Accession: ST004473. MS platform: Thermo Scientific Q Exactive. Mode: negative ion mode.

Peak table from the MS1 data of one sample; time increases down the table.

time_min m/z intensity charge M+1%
2.29 593.551 5.4e5 - -
2.29 483.333 5.0e5 - -
2.29 325.094 4.6e5 - -
2.29 211.028 2.6e5 - -
2.29 255.360 1.5e6 - -
2.29 303.437 1.4e6 - -
2.29 451.343 9.6e5 - -
2.29 126.905 8.1e5 - -
2.29 95.952 5.6e5 - -
2.29 592.541 4.7e5 - -
2.29 415.161 4.2e5 - -
2.29 289.218 3.9e5 - -
2.30 319.242 8.2e5 - -
2.30 380.256 7.6e5 - -
2.30 282.101 6.5e5 - -
2.30 614.524 5.6e5 - -
2.30 152.986 2.1e5 - -
2.30 395.317 1.6e6 1 29
2.30 446.328 9.0e5 - -
2.30 268.237 6.7e5 - -
2.30 553.520 6.0e5 - -
2.30 287.078 5.6e5 - -
2.30 345.119 5.2e5 - -
2.30 82.954 4.8e5 - -
2.30 267.125 4.2e5 - -
2.31 481.353 8.9e5 - -
2.31 225.113 7.0e5 - -
2.31 317.250 6.3e5 - -
2.31 359.135 6.0e5 - -
2.31 331.104 6.0e5 - -
2.31 656.426 5.3e5 - -
2.31 282.899 4.6e5 - -
2.31 316.212 2.4e5 - -
2.31 483.405 2.2e5 - -
2.31 536.476 1.5e6 - -
2.31 365.268 1.4e6 - -
2.31 293.248 1.0e6 - -
2.31 377.236 9.9e5 - -
2.31 448.137 8.2e5 - -
2.31 282.154 8.1e5 - -
2.31 296.268 7.7e5 - -
2.31 439.379 6.4e5 - -
2.31 379.286 5.7e5 - -
2.31 294.620 4.8e5 - -
2.31 243.051 4.8e5 - -
2.31 199.025 4.8e5 - -
2.31 441.214 2.3e5 - -
2.32 327.109 1.4e6 - -
2.32 395.244 1.0e6 - -
2.32 231.051 8.3e5 - -
2.32 469.354 7.9e5 - -
2.32 280.387 6.7e5 - -
2.32 182.046 5.7e5 - -
2.32 410.300 4.4e5 - -
2.32 655.422 1.1e6 - -
2.32 439.342 1.0e6 - -
2.32 281.068 9.6e5 - -
2.32 257.067 9.4e5 - -
2.32 255.631 9.2e5 - -
2.32 453.395 8.7e5 - -
2.32 483.370 7.1e5 - -
2.32 357.119 6.8e5 - -
2.32 337.275 5.9e5 - -
2.32 327.420 5.8e5 - -
2.32 282.402 5.4e5 - -
2.32 525.380 5.3e5 - -
2.33 187.134 1.7e6 - -
2.33 325.275 1.5e6 - -
2.33 271.082 1.4e6 - -
2.33 411.312 1.1e6 - -
2.33 413.328 1.0e6 - -
2.33 467.338 8.2e5 - -
2.33 296.112 5.6e5 - -
2.33 467.301 4.9e5 - -
2.33 275.046 4.8e5 - -
2.33 239.201 4.8e5 - -
2.33 249.150 4.6e5 - -
2.33 525.489 4.4e5 - -
2.33 541.374 4.4e5 - -
2.33 418.297 4.2e5 - -
2.33 272.169 4.0e5 - -
2.33 285.098 1.7e6 - -
2.33 403.197 1.4e6 - -
2.33 342.273 1.4e6 - -
2.33 369.265 1.3e6 - -
2.33 375.221 1.3e6 - -
2.33 284.113 1.1e6 - -
2.33 423.311 9.0e5 - -
2.33 289.617 7.2e5 - -
2.33 303.438 6.2e5 - -
2.33 280.085 6.1e5 - -
2.33 355.322 5.9e5 - -
2.33 249.186 5.4e5 - -
2.33 495.333 5.1e5 - -
2.33 301.239 5.0e5 - -
2.33 286.185 4.2e5 - -
2.33 361.151 4.1e5 - -
2.33 429.287 3.9e5 - -
2.34 409.296 1.5e6 - -
2.34 427.344 9.8e5 - -
